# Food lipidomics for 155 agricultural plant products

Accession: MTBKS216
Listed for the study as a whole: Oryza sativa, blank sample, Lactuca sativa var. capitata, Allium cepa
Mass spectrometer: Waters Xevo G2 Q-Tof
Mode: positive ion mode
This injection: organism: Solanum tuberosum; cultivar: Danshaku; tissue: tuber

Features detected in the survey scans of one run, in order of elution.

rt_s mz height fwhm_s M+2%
318 714.478 4.0e2 3 -
318 859.618 3.8e2 4 -
318 301.216 3.7e2 5 -
318 671.449 3.6e2 2 -
318 114.094 2.8e2 2 -
318 190.958 7.4e2 7 -
318 637.538 5.5e2 2 -
318 826.662 3.4e2 3 -
318 151.122 2.6e2 4 -
318 619.530 6.1e2 4 -
318 683.625 5.9e2 2 -
318 690.513 5.8e2 3 -
318 156.141 3.7e2 2 -
318 772.579 2.7e2 2 -
318 313.274 2.7e2 3 -
318 678.623 2.4e2 5 -
319 688.495 7.0e2 2 -
319 783.587 4.9e2 2 -
319 757.564 4.3e2 6 -
319 199.172 2.7e2 4 -
319 798.612 7.0e2 2 -
319 279.165 2.3e2 5 -
319 142.129 2.2e2 1 -
319 1024.698 8.4e2 4 -
319 840.651 5.8e2 2 -
319 715.519 3.6e2 4 -
319 847.692 2.4e2 2 -
320 637.558 7.2e2 2 -
320 188.962 6.8e2 5 -
320 784.582 5.6e2 4 -
320 780.545 5.3e2 7 -
320 167.039 3.2e2 5 -
320 199.167 2.2e2 6 -
320 188.958 7.3e2 3 -
320 427.380 5.3e2 2 -
320 880.706 5.0e2 5 -
320 209.083 3.9e2 3 -
320 866.691 6.6e2 5 -
320 859.617 5.5e2 2 -
320 924.707 4.5e2 4 -
320 392.292 4.1e2 7 -
320 207.159 2.9e2 6 -
320 691.501 2.8e2 4 -
320 757.578 2.5e2 3 -
320 828.651 4.2e2 3 -
320 788.608 4.0e2 5 -
321 874.591 2.4e2 4 -
322 790.627 4.2e2 4 -
322 941.541 4.0e2 4 -
322 896.734 2.6e2 3 -
322 742.628 2.3e2 4 -
322 395.367 6.0e2 7 -
322 171.150 5.5e2 5 -
322 873.603 4.0e2 5 -
322 688.500 3.6e2 2 -
323 712.500 5.0e2 2 -
323 614.570 2.6e2 2 -
323 944.529 2.3e2 3 -
324 628.581 4.6e2 2 -
324 895.684 4.2e2 1 -
324 943.549 2.5e2 2 -
324 787.595 5.7e2 2 -
324 715.507 4.6e2 6 -
324 896.723 3.4e2 3 -
324 158.156 2.6e2 1 -
324 149.020 5.8e2 2 -
324 684.205 5.8e2 2 -
324 803.662 5.6e2 2 -
324 784.592 5.2e2 2 -
324 217.108 3.2e2 2 -
324 926.711 5.4e2 4 -
325 690.516 8.2e2 4 -
325 128.109 6.6e2 3 -
325 139.125 5.0e2 3 -
325 639.617 4.9e2 1 -
325 894.727 3.8e2 3 -
325 155.119 3.2e2 2 -
325 841.637 7.9e2 2 -
325 199.164 2.9e2 2 -
325 716.503 2.8e2 2 -
325 713.493 2.8e2 2 -
325 807.604 5.5e2 3 -
325 664.624 3.3e2 3 -
326 170.154 3.6e2 2 -
326 783.542 2.9e2 2 -
326 129.101 2.7e2 2 -
326 199.174 2.6e2 3 -
326 830.649 2.4e2 1 -
326 808.653 5.8e2 2 -
326 695.467 3.5e2 1 -
326 338.346 3.9e2 2 -
326 849.653 3.5e2 3 -
326 167.036 2.6e2 5 -
326 783.568 5.8e2 6 -
326 668.616 5.1e2 4 -
326 873.653 3.7e2 3 -
326 158.156 2.9e2 2 -
326 859.625 2.8e2 2 -
327 712.478 5.9e2 2 -
327 638.595 5.2e2 2 -
327 924.729 3.4e2 3 -
327 848.638 3.1e2 3 -
327 809.657 2.6e2 1 -
327 419.326 2.4e2 3 -
327 183.148 4.2e2 3 -
327 371.316 2.4e2 2 -
327 849.675 3.9e2 3 -
328 829.634 5.7e2 1 -
328 784.593 4.0e2 2 -
328 715.515 3.6e2 3 -
328 695.441 2.9e2 2 -
328 759.578 8.0e2 2 -
328 848.666 3.6e2 2 -
328 872.605 4.6e2 3 -
328 151.128 3.0e2 3 -
328 697.461 2.2e2 2 -
328 714.513 7.5e2 7 -
328 858.581 3.4e2 2 -
328 142.122 2.2e2 3 -
329 149.021 4.8e2 2 -
329 1003.741 4.3e2 1 -
329 976.746 3.1e2 2 -
329 427.389 2.7e2 2 -
329 1068.775 6.5e2 2 -
329 807.589 2.7e2 3 -
329 158.149 2.4e2 1 -
329 759.569 8.1e2 2 -
329 714.501 7.6e2 2 -
329 812.597 7.1e2 3 -
329 1068.760 7.0e2 2 -
329 211.127 4.6e2 1 -
329 834.598 3.3e2 1 -
329 151.125 3.2e2 9 -
329 856.692 2.9e2 2 -
329 1020.778 2.2e2 4 -
330 841.659 6.8e2 3 -
330 688.496 4.6e2 2 -
330 924.748 2.9e2 2 -
330 142.126 2.9e2 5 -
330 1213.781 2.8e2 2 -
330 395.366 2.5e2 1 -
330 872.629 7.4e2 8 -
330 830.650 2.8e2 2 -
330 1002.748 6.6e2 3 -
330 760.584 2.8e2 5 -
330 715.490 2.4e2 2 -
330 1044.755 4.9e2 3 -
330 392.284 4.6e2 4 -
331 149.026 6.5e2 6 -
331 1044.780 6.5e2 2 -
331 780.563 5.7e2 2 -
331 829.623 4.8e2 2 -
331 1049.722 3.2e2 3 -
331 712.483 4.1e2 4 -
331 859.644 3.9e2 2 -
331 626.228 3.6e2 1 -
331 129.103 4.4e2 1 -
331 822.590 2.9e2 2 -
331 169.134 8.4e2 8 -
331 880.703 3.1e2 2 -
331 338.336 2.9e2 4 -
331 652.572 2.8e2 1 -
332 1033.785 5.4e2 2 -
332 207.160 3.8e2 3 -
332 788.605 2.6e2 3 -
332 713.493 2.3e2 2 -
332 697.484 2.2e2 3 -
332 139.124 5.3e2 1 -
332 170.136 5.1e2 2 -
332 338.343 4.1e2 5 -
332 714.487 6.8e2 2 -
332 158.156 5.4e2 2 -
332 450.362 3.6e2 2 -
332 209.080 2.3e2 3 -
332 666.600 4.5e2 4 -
332 926.744 3.1e2 2 -
333 1033.761 6.6e2 2 -
333 690.510 5.2e2 3 -
333 667.602 4.3e2 2 -
333 813.638 4.1e2 3 -
333 873.598 3.8e2 3 -
333 829.653 5.8e2 5 -
333 873.640 4.7e2 6 -
334 841.648 6.0e2 2 -
334 822.579 3.3e2 2 -
334 856.692 2.8e2 2 -
334 679.609 4.9e2 3 -
334 716.519 4.2e2 2 -
334 881.695 2.8e2 4 -
334 139.118 2.9e2 3 -
334 199.171 2.8e2 3 -
334 688.503 2.5e2 3 -
334 760.601 2.5e2 3 -
334 137.108 2.2e2 7 -
334 129.105 2.2e2 3 -
334 147.929 8.4e2 4 -
334 427.384 3.8e2 2 -
334 341.298 3.6e2 1 -
334 301.217 3.1e2 5 -
335 759.583 6.8e2 4 -
335 167.034 6.3e2 2 -
335 815.637 5.9e2 5 -
335 874.631 2.2e2 3 -
335 830.683 6.9e2 2 -
335 814.656 5.7e2 2 -
335 828.641 4.5e2 2 -
335 155.120 3.9e2 2 -
335 817.671 3.5e2 1 -
335 125.105 2.6e2 2 -
335 1037.702 5.5e2 2 -
335 673.479 4.9e2 2 -
335 812.636 3.7e2 1 -
335 858.696 3.8e2 6 -
336 652.581 3.3e2 4 -
336 603.518 2.9e2 6 -
336 821.627 2.9e2 8 -
336 956.773 2.7e2 3 -
336 786.612 7.4e2 3 -
336 697.467 5.5e2 2 -
336 714.527 5.0e2 2 -
336 841.679 2.4e2 3 -
336 170.127 7.3e2 3 -
336 279.161 4.3e2 3 -
336 251.129 3.9e2 3 -
337 652.653 3.4e2 2 -
338 830.699 8.1e2 4 -
338 861.647 5.6e2 8 -
338 876.619 4.8e2 4 -
338 718.542 3.0e2 4 -
338 821.648 2.6e2 6 -
338 688.516 2.2e2 6 -
338 712.494 8.2e2 3 -
338 594.593 6.5e2 3 -
338 883.714 6.2e2 4 -
338 928.745 5.2e2 4 -
338 858.622 4.2e2 4 -
338 604.541 3.2e2 3 -
338 929.732 2.5e2 5 -
338 788.611 2.4e2 3 -
339 925.741 5.4e2 8 -
339 883.726 5.4e2 4 -
339 910.711 4.2e2 4 -
339 818.691 3.1e2 6 -
339 128.107 6.7e2 2 -
339 716.531 4.0e2 3 -
339 944.570 3.7e2 6 -
339 575.520 3.6e2 6 -
339 898.744 3.0e2 5 -
339 970.792 2.3e2 6 -
340 910.749 6.3e2 3 -
340 690.507 6.3e2 9 -
340 945.570 5.0e2 7 -
340 207.161 4.2e2 4 -
340 407.282 3.8e2 4 -
340 782.569 7.2e2 6 33
340 714.500 6.9e2 3 -
340 869.705 5.2e2 8 -
340 841.667 4.5e2 4 -
340 837.676 4.4e2 5 -
340 301.216 4.2e2 5 -
340 870.729 2.9e2 5 -
340 397.389 2.4e2 5 -
340 862.657 2.3e2 4 -
341 817.678 8.0e2 4 -
341 875.620 6.9e2 4 -
341 392.288 4.7e2 7 -
342 171.150 6.0e2 13 -
342 928.728 4.3e2 6 -
342 784.602 3.4e2 8 -
342 129.099 2.2e2 5 -
342 1044.778 6.2e2 5 -
342 979.762 4.0e2 6 -
342 695.469 2.6e2 5 -
342 996.802 2.3e2 4 -
342 219.173 2.3e2 3 -
342 886.652 2.2e2 4 -
343 804.664 5.6e2 3 -
343 151.122 3.6e2 4 -
343 759.568 7.3e2 9 -
343 782.587 5.1e2 2 -
343 787.612 3.3e2 2 -
343 844.626 2.9e2 3 -
344 427.388 5.1e2 2 -
344 688.487 4.2e2 3 -
344 169.133 7.6e2 11 -
344 682.658 3.2e2 1 -
344 190.960 6.3e2 2 -
344 167.036 4.6e2 8 -
345 714.505 8.0e2 2 -
345 828.651 4.7e2 4 -
345 926.769 3.8e2 5 -
345 894.699 5.9e2 2 -
345 804.680 3.8e2 2 -
345 129.103 3.4e2 3 -
345 1072.838 3.0e2 3 -
345 1052.710 7.1e2 1 -
345 756.552 5.8e2 4 -
345 1076.770 5.5e2 3 -
345 199.172 5.3e2 4 -
345 170.133 5.0e2 2 -
345 1075.750 7.9e2 3 -
345 665.587 2.2e2 2 -
346 827.633 6.4e2 2 -
346 265.147 2.4e2 2 -
346 760.568 2.2e2 2 -
346 894.716 3.4e2 3 -
346 864.651 3.2e2 2 -
346 895.693 2.6e2 2 -
346 710.660 2.2e2 3 -
346 155.114 4.3e2 2 -
346 207.162 3.1e2 2 -
346 821.628 3.6e2 3 -
347 1075.760 4.0e2 1 -
347 279.158 3.6e2 2 -
347 1074.831 3.5e2 2 -
347 665.598 2.7e2 1 -
347 427.374 3.7e2 3 -
347 149.024 7.8e2 19 -
347 170.129 6.7e2 1 -
347 782.561 4.6e2 1 -
347 714.519 6.2e2 4 -
347 129.104 4.3e2 4 -
347 301.218 3.7e2 2 -
347 114.091 2.8e2 5 -
348 690.517 6.0e2 3 -
348 783.589 5.1e2 3 -
348 787.611 3.6e2 3 -
348 847.657 2.3e2 2 -
348 190.959 8.0e2 4 -
348 171.153 5.5e2 2 -
348 902.766 2.4e2 1 -
348 712.493 7.2e2 2 -
348 759.588 5.4e2 7 -
348 392.285 3.7e2 5 -
348 1073.792 3.3e2 1 -
348 142.122 4.3e2 1 -
348 392.292 2.5e2 2 -
349 1048.774 7.6e2 3 -
349 149.931 7.1e2 2 -
349 171.148 6.8e2 5 -
349 125.104 4.7e2 2 -
349 928.754 3.6e2 4 -
349 151.123 3.0e2 8 -
349 874.765 2.5e2 2 -
350 758.540 6.2e2 5 -
350 817.666 5.7e2 6 -
350 868.717 4.8e2 2 -
350 1072.780 3.1e2 5 -
350 1072.827 5.2e2 4 -
350 924.717 5.2e2 4 -
350 688.508 2.6e2 4 -
350 575.491 2.3e2 5 -
351 886.728 8.0e2 6 -
351 685.652 6.8e2 4 -
351 692.653 6.2e2 4 -
352 887.715 4.9e2 6 -
352 688.488 4.6e2 12 -
352 715.531 4.6e2 8 -
352 902.742 4.5e2 6 -
352 691.501 3.8e2 6 -
352 183.151 3.6e2 11 -
352 860.728 3.5e2 5 -
352 279.162 3.0e2 10 -
352 954.746 2.9e2 6 -
352 904.725 4.8e2 7 -
352 518.285 4.7e2 5 -
352 369.351 4.3e2 6 -
352 796.672 3.5e2 6 -
352 1218.872 3.1e2 4 -
352 796.632 3.1e2 5 -
352 654.644 2.8e2 8 -
352 158.154 2.7e2 5 -
352 918.751 2.5e2 6 -
353 844.723 8.2e2 6 -
353 900.729 7.3e2 7 -
353 782.594 4.2e2 6 -
353 756.557 4.1e2 6 -
353 760.222 3.8e2 4 -
353 419.306 3.0e2 10 -
353 301.215 2.5e2 5 -
354 887.736 4.3e2 6 -
354 383.277 4.2e2 7 -
355 170.131 8.3e2 6 -
355 714.500 8.0e2 9 -
355 869.690 7.5e2 9 -
355 901.720 6.2e2 7 -
355 950.778 3.7e2 5 -
355 837.632 3.7e2 5 -
355 199.171 3.3e2 3 -
355 338.352 2.5e2 5 -
355 908.745 7.7e2 7 -
355 845.696 7.4e2 4 -
355 714.522 6.2e2 7 -
355 886.675 4.4e2 9 -
355 909.734 4.0e2 4 -
355 191.068 3.3e2 4 -
356 696.656 7.4e2 5 -
356 190.955 3.9e2 9 -
356 831.555 3.4e2 6 -
357 870.712 6.3e2 5 -
